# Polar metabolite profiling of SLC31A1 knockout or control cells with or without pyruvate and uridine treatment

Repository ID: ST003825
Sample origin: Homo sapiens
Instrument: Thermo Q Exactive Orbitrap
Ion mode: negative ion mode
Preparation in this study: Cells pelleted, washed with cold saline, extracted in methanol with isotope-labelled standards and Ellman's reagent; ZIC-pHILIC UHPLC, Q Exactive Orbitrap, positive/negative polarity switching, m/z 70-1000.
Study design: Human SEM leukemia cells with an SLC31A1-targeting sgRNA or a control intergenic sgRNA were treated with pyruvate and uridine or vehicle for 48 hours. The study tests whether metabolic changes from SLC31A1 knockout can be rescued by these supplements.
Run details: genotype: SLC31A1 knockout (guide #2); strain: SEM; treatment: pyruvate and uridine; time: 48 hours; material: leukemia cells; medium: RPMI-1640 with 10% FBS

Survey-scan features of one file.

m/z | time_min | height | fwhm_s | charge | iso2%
593.101 | 10.18 | 1.0e5 | 21 | - | -
128.007 | 10.18 | 8.8e4 | 18 | - | -
335.026 | 10.18 | 7.6e4 | 8 | - | -
337.042 | 10.21 | 5.8e5 | 14 | - | -
399.057 | 10.21 | 1.4e5 | 13 | - | -
262.057 | 10.21 | 1.3e5 | 12 | - | -
387.058 | 10.21 | 8.5e4 | 50 | - | -
103.004 | 10.23 | 8.1e5 | 17 | - | -
199.171 | 10.23 | 1.2e5 | 43 | - | -
387.042 | 10.23 | 1.0e5 | 14 | - | -
411.079 | 10.23 | 7.7e4 | 18 | - | -
86.025 | 10.28 | 3.0e5 | 14 | - | -
431.084 | 10.28 | 2.9e5 | 26 | - | -
369.031 | 10.28 | 1.8e5 | 14 | 1 | -
197.979 | 10.28 | 1.2e5 | 6 | - | -
129.039 | 10.28 | 1.2e5 | 29 | - | -
183.030 | 10.28 | 7.6e4 | 11 | - | -
329.052 | 10.28 | 7.4e4 | 18 | - | -
363.002 | 10.31 | 1.0e6 | 13 | - | -
407.084 | 10.31 | 6.5e5 | 29 | - | -
394.031 | 10.31 | 2.6e5 | 8 | - | -
385.026 | 10.31 | 1.7e5 | 19 | - | -
351.094 | 10.31 | 1.6e5 | 25 | - | -
198.062 | 10.31 | 8.8e4 | 29 | - | -
156.996 | 10.31 | 7.6e4 | 11 | - | -
362.006 | 10.33 | 2.5e5 | 13 | - | -
378.019 | 10.33 | 9.7e4 | 26 | - | -
197.977 | 10.33 | 1.9e5 | 18 | - | -
229.012 | 10.33 | 1.3e5 | 13 | - | -
105.023 | 10.33 | 1.3e5 | 9 | - | -
288.997 | 10.33 | 1.0e5 | 9 | - | -
105.022 | 10.33 | 9.3e4 | 12 | - | -
84.009 | 10.33 | 9.2e4 | 21 | - | -
523.999 | 10.33 | 8.8e4 | 12 | - | -
150.002 | 10.33 | 8.7e4 | 38 | - | -
355.016 | 10.33 | 8.4e4 | 12 | - | -
78.959 | 10.36 | 1.3e6 | 11 | - | -
367.052 | 10.36 | 1.2e6 | 3 | 1 | -
503.054 | 10.36 | 1.0e6 | 4 | 1 | -
377.016 | 10.36 | 9.1e5 | 23 | - | -
